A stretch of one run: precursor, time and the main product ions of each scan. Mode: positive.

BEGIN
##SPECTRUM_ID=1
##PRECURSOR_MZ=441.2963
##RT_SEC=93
• pk 127.0391 3
• pk 132.0800 3
• pk 158.9646 13
• pk 163.0487 3
• pk 164.9211 5
• pk 226.9517 12
• pk 236.0331 100
• pk 237.0358 10
• pk 238.0310 5
• pk 239.0336 4
• pk 274.7189 3
• pk 304.0196 7
• pk 304.1116 3
• pk 315.1584 3
• pk 323.0621 5
• pk 334.1751 3
• pk 441.2965 72
END

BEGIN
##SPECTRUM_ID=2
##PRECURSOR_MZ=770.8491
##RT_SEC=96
• pk 158.9641 24
• pk 175.0375 14
• pk 183.0109 15
• pk 207.0603 12
• pk 226.9522 100
• pk 236.0302 24
• pk 249.0609 15
• pk 304.0171 12
• pk 311.0061 14
• pk 311.1026 13
• pk 336.1420 43
• pk 362.9240 59
• pk 363.9328 14
• pk 371.9972 11
• pk 405.1029 12
• pk 430.9156 41
• pk 435.0674 13
• pk 456.1231 13
• pk 498.1843 13
• pk 498.9015 21
• pk 569.9318 12
• pk 678.5951 13
END

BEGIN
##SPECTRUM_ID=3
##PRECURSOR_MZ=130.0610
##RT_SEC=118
• pk 95.0461 11
• pk 102.0450 36
• pk 103.0521 30
• pk 104.0580 8
• pk 105.0408 14
• pk 105.0710 7
• pk 113.1127 9
• pk 115.0533 68
• pk 116.0571 17
• pk 117.0558 100
• pk 118.0338 9
• pk 118.0609 22
• pk 119.9454 5
• pk 126.0484 3
• pk 128.0624 12
• pk 130.0634 81
END

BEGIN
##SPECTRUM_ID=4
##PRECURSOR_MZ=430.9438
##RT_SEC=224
• pk 132.0635 6
• pk 307.1664 8
• pk 376.9278 44
• pk 377.2605 27
• pk 384.9276 15
• pk 392.9296 6
• pk 398.9292 7
• pk 400.9241 8
• pk 401.2586 8
• pk 402.9305 55
• pk 403.2653 40
• pk 403.9349 6
• pk 406.9308 38
• pk 407.2650 37
• pk 412.9344 100
• pk 413.2685 87
• pk 413.9350 13
• pk 418.9376 41
• pk 419.2724 17
• pk 424.9417 22
• pk 425.2747 23
• pk 430.9441 18
END

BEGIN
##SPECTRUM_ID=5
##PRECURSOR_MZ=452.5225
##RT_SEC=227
• pk 104.0524 3
• pk 116.0698 4
• pk 129.1029 5
• pk 187.1073 51
• pk 188.1105 4
• pk 201.1229 5
• pk 229.1174 5
• pk 376.9290 4
• pk 377.2637 3
• pk 390.8236 7
• pk 391.1559 3
• pk 422.8400 8
• pk 423.1742 6
• pk 437.1891 7
• pk 437.5252 3
• pk 437.8551 4
• pk 440.8452 3
• pk 446.5202 4
• pk 446.8519 5
• pk 447.1859 3
• pk 450.1883 3
• pk 452.5238 100
END

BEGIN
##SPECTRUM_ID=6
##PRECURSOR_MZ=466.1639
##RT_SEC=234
• pk 144.0801 100
• pk 145.0837 10
• pk 171.0931 6
• pk 188.1187 5
• pk 212.0602 5
• pk 232.1082 42
• pk 233.1108 6
• pk 279.0793 3
END

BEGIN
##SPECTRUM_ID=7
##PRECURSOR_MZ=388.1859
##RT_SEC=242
• pk 139.0859 33
• pk 144.0796 4
• pk 151.0861 100
• pk 152.0897 9
• pk 158.0815 42
• pk 165.1020 4
• pk 181.0970 29
• pk 189.1022 5
• pk 193.0967 6
• pk 204.1134 8
• pk 207.1129 8
• pk 211.1079 3
• pk 217.0967 34
• pk 218.1008 6
• pk 234.1232 5
• pk 235.1077 84
• pk 236.1109 10
• pk 252.1332 3
• pk 322.1549 4
• pk 352.1665 8
• pk 370.1764 9
• pk 388.1859 8
END

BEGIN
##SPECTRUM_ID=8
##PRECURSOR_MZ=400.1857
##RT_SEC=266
• pk 144.0801 100
• pk 145.0836 10
• pk 197.0918 15
• pk 239.1028 28
• pk 257.1129 97
• pk 258.1161 12
• pk 400.1861 45
END

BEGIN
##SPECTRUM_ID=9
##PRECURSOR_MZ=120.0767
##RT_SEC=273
• pk 95.0477 8
• pk 102.0462 36
• pk 103.0520 100
• pk 105.0423 29
• pk 105.9176 4
• pk 106.0629 15
• pk 120.0786 26
END

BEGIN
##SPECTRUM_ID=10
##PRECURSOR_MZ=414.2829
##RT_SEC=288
• pk 129.1014 4
• pk 360.2660 6
• pk 380.2649 6
• pk 384.2667 3
• pk 386.2695 64
• pk 386.9383 16
• pk 387.2724 5
• pk 390.2695 18
• pk 390.9369 6
• pk 392.2737 4
• pk 396.2731 100
• pk 396.9419 26
• pk 397.2762 7
• pk 402.2767 46
• pk 402.9451 12
• pk 403.2794 3
• pk 408.2804 16
• pk 408.9492 4
• pk 414.2837 7
END

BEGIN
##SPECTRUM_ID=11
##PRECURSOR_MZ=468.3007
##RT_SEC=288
• pk 386.2692 17
• pk 396.2733 29
• pk 402.2753 15
• pk 412.2736 27
• pk 416.2738 23
• pk 422.2771 100
• pk 422.9455 25
• pk 426.2772 28
• pk 428.2804 36
• pk 432.2805 98
• pk 432.9489 30
• pk 438.2839 65
• pk 438.9525 19
• pk 444.2877 51
• pk 444.9568 15
• pk 450.2915 55
• pk 450.9604 18
• pk 456.2946 78
• pk 456.9631 19
• pk 462.2981 65
• pk 462.9665 19
• pk 468.3015 69
END

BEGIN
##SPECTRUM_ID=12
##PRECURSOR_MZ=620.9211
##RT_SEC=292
• pk 129.1022 5
• pk 188.0913 5
• pk 539.8962 42
• pk 540.3969 20
• pk 540.8961 7
• pk 551.8950 13
• pk 552.3965 10
• pk 557.8952 6
• pk 578.9016 21
• pk 579.4030 14
• pk 584.9017 19
• pk 585.4015 16
• pk 593.9064 54
• pk 594.4083 37
• pk 594.9097 11
• pk 602.9135 21
• pk 603.4141 16
• pk 603.9146 6
• pk 611.9160 34
• pk 612.4166 15
• pk 612.9194 7
• pk 620.9219 100
END

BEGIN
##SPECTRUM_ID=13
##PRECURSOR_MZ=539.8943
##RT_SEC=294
• pk 129.1016 4
• pk 133.0857 1
• pk 186.1241 1
• pk 188.0922 1
• pk 360.2658 1
• pk 390.7827 1
• pk 399.2954 3
• pk 399.7982 2
• pk 427.8066 2
• pk 428.3068 1
• pk 522.3785 1
• pk 530.8886 2
• pk 531.3856 3
• pk 531.8853 2
• pk 537.2236 1
• pk 538.2395 1
• pk 539.8951 100
END

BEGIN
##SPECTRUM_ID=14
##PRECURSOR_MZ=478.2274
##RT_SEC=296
• pk 160.0968 100
• pk 161.1004 7
• pk 220.1177 10
• pk 478.2281 35
END

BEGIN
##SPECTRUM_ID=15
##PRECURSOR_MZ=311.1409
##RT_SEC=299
• pk 100.1107 8
• pk 102.0539 7
• pk 104.0520 71
• pk 105.0685 24
• pk 115.0541 6
• pk 117.0691 100
• pk 118.0727 9
• pk 128.0698 6
• pk 129.1016 21
• pk 131.0626 8
• pk 133.0310 69
• pk 134.0945 10
• pk 144.0800 17
• pk 150.0578 57
• pk 152.1063 29
• pk 161.1066 8
• pk 162.0912 12
• pk 177.0686 9
• pk 179.1175 8
• pk 217.1338 5
• pk 265.1375 6
• pk 311.1424 63
END

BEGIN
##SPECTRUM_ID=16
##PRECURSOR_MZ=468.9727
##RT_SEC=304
• pk 396.9450 23
• pk 412.9451 32
• pk 413.2791 23
• pk 416.9453 25
• pk 422.9490 100
• pk 423.2833 77
• pk 426.9487 30
• pk 427.2829 25
• pk 428.9526 25
• pk 432.9522 95
• pk 433.2864 70
• pk 438.9559 48
• pk 439.2905 37
• pk 444.9596 41
• pk 445.2934 31
• pk 450.9630 56
• pk 451.2974 39
• pk 456.9665 83
• pk 457.3008 61
• pk 462.9700 64
• pk 463.3045 45
• pk 468.9734 74
END

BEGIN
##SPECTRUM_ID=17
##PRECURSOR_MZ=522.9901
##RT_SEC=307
• pk 396.9457 24
• pk 414.9562 15
• pk 422.9487 16
• pk 423.2838 16
• pk 432.9520 20
• pk 456.9666 18
• pk 462.9680 14
• pk 468.9688 15
• pk 469.2993 14
• pk 486.9693 21
• pk 492.9750 28
• pk 493.3069 18
• pk 498.9781 26
• pk 499.3113 22
• pk 504.9801 35
• pk 505.3159 28
• pk 510.9844 50
• pk 511.3190 34
• pk 516.9872 60
• pk 517.3221 46
• pk 517.6569 18
• pk 522.9916 100
END

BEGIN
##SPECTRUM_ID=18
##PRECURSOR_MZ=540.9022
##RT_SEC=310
• pk 129.1014 5
• pk 354.9344 9
• pk 355.2675 6
• pk 360.9378 93
• pk 361.2721 48
• pk 399.2951 5
• pk 427.8060 8
• pk 428.3075 3
• pk 532.3934 3
• pk 540.9029 100
END

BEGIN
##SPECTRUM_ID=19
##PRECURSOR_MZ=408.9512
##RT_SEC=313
• pk 105.0534 5
• pk 129.1015 3
• pk 155.0698 4
• pk 173.0808 6
• pk 191.0913 5
• pk 354.9345 16
• pk 355.2680 12
• pk 360.9379 100
• pk 361.2721 60
• pk 361.9406 5
END

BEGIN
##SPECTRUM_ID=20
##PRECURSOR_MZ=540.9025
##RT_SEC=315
• pk 129.1014 5
• pk 354.9338 1
• pk 355.2675 1
• pk 360.9379 9
• pk 361.2723 5
• pk 390.7820 1
• pk 399.2954 3
• pk 399.7973 1
• pk 427.8064 2
• pk 428.3078 1
• pk 523.3860 1
• pk 531.8969 2
• pk 532.3931 3
• pk 532.8936 2
• pk 533.3954 1
• pk 540.9028 100
END

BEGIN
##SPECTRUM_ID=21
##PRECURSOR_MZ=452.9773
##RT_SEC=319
• pk 354.9348 11
• pk 355.2685 7
• pk 360.9380 100
• pk 361.2722 63
• pk 361.9420 4
• pk 396.9458 3
• pk 427.8068 6
• pk 428.3079 3
END

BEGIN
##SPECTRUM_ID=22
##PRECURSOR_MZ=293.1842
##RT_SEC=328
• pk 95.0842 7
• pk 96.0433 10
• pk 96.0798 12
• pk 98.0949 8
• pk 105.0686 26
• pk 112.0854 13
• pk 113.1063 71
• pk 117.0688 91
• pk 118.0717 9
• pk 129.1012 88
• pk 132.1011 24
• pk 134.0962 9
• pk 141.1006 8
• pk 144.0797 30
• pk 150.0905 17
• pk 152.1055 44
• pk 159.1124 23
• pk 162.0921 11
• pk 247.1805 45
• pk 248.1833 10
• pk 289.1563 8
• pk 293.1857 100
END

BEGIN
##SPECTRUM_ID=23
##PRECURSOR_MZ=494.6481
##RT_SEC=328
• pk 132.0646 30
• pk 174.1127 18
• pk 249.1957 17
• pk 440.9648 34
• pk 441.2968 17
• pk 456.9619 17
• pk 462.9665 22
• pk 466.9675 47
• pk 467.3024 29
• pk 470.9704 22
• pk 476.3011 18
• pk 476.9724 100
• pk 477.3074 46
• pk 480.9728 21
• pk 481.3075 17
• pk 482.9775 59
• pk 483.3093 32
• pk 486.9771 20
• pk 488.9797 37
• pk 489.3115 19
• pk 492.2431 75
• pk 492.9823 29
END

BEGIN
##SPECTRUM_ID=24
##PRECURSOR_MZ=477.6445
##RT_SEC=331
• pk 405.9511 28
• pk 421.9510 30
• pk 425.9517 21
• pk 427.9548 24
• pk 431.9551 100
• pk 432.2892 39
• pk 435.9545 30
• pk 437.9586 49
• pk 438.2917 19
• pk 441.9583 89
• pk 442.2929 39
• pk 443.9622 23
• pk 447.9616 57
• pk 448.2957 22
• pk 453.9652 42
• pk 454.3003 19
• pk 459.9693 57
• pk 460.3030 23
• pk 465.9727 81
• pk 466.3069 34
• pk 471.9762 69
• pk 472.3104 29
END

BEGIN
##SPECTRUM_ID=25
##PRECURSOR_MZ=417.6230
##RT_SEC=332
• pk 129.1014 9
• pk 189.1232 11
• pk 201.1597 14
• pk 229.1544 27
• pk 328.2226 14
• pk 365.9438 7
• pk 385.9424 8
• pk 386.2772 13
• pk 389.9415 7
• pk 390.2768 7
• pk 391.9477 59
• pk 392.2817 22
• pk 395.9472 23
• pk 396.2815 28
• pk 396.9464 12
• pk 401.9510 100
• pk 402.2854 43
• pk 402.9514 6
• pk 407.9545 39
• pk 408.2888 16
• pk 413.9583 16
• pk 414.2924 6
END

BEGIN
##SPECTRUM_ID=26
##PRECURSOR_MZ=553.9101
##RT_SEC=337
• pk 129.1013 4
• pk 186.1237 1
• pk 266.0842 1
• pk 283.1111 1
• pk 365.9442 1
• pk 369.9441 1
• pk 390.7825 1
• pk 399.2954 3
• pk 399.7975 1
• pk 427.8062 2
• pk 428.3078 1
• pk 536.3926 1
• pk 544.9054 2
• pk 545.4023 3
• pk 545.9022 2
• pk 551.2902 2
• pk 552.2950 1
• pk 553.9108 100
END

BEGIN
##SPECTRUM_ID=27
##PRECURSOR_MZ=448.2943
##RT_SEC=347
• pk 133.0853 7
• pk 394.2794 7
• pk 396.9452 5
• pk 397.2792 5
• pk 414.2777 6
• pk 418.2791 5
• pk 420.2810 51
• pk 420.9496 15
• pk 421.2839 5
• pk 424.2809 16
• pk 424.9503 6
• pk 430.2846 100
• pk 430.9534 26
• pk 431.2878 8
• pk 436.2884 39
• pk 436.9574 11
• pk 442.2921 27
• pk 442.9603 8
• pk 443.2965 5
• pk 445.3030 7
• pk 445.9674 4
• pk 448.2958 33
END

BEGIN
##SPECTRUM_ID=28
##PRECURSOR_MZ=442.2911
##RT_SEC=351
• pk 129.1008 79
• pk 132.0645 100
• pk 394.2777 64
• pk 396.9457 47
• pk 400.2753 56
• pk 400.9446 73
• pk 406.2781 56
• pk 410.9496 67
• pk 411.2832 82
• pk 413.9519 66
• pk 415.2770 51
• pk 416.2856 48
• pk 416.9506 45
• pk 420.2781 44
• pk 425.9556 88
• pk 426.2868 44
• pk 431.9578 54
• pk 438.9722 61
• pk 439.2975 65
• pk 439.9652 89
• pk 440.2972 63
• pk 442.2928 82
END

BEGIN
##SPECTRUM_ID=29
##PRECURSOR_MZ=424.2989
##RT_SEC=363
• pk 129.1017 3
• pk 370.2816 9
• pk 390.2817 6
• pk 394.2815 4
• pk 396.2855 43
• pk 396.9539 12
• pk 397.2880 3
• pk 400.2854 21
• pk 400.9520 6
• pk 406.2889 100
• pk 406.9572 26
• pk 407.2919 7
• pk 412.2922 42
• pk 412.9610 11
• pk 418.2959 17
• pk 418.9643 4
• pk 424.2990 12
END

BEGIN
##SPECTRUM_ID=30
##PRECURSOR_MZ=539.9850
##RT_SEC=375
• pk 113.0585 5
• pk 131.0691 7
• pk 132.0660 5
• pk 133.0853 100
• pk 134.0881 7
• pk 155.0702 5
• pk 155.0987 6
• pk 175.0965 6
• pk 177.1122 42
• pk 178.1152 5
• pk 195.1228 6
• pk 221.1390 13
• pk 239.1485 9
• pk 283.1758 8
• pk 327.2020 6
• pk 371.2278 5
• pk 415.2535 5
• pk 459.2826 5
• pk 478.2156 11
• pk 478.7140 7
• pk 535.0035 6
• pk 539.9864 15
END

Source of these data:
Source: Photorhabdus or Xenorhabdus
Instrument: impact
Preparation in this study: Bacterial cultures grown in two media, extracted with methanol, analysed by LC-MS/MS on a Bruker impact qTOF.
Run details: extract: methanol; material: bacterial culture extract; method: Bruker impact qTOF LC-MS/MS
Project: PhotoXeno Thai screen
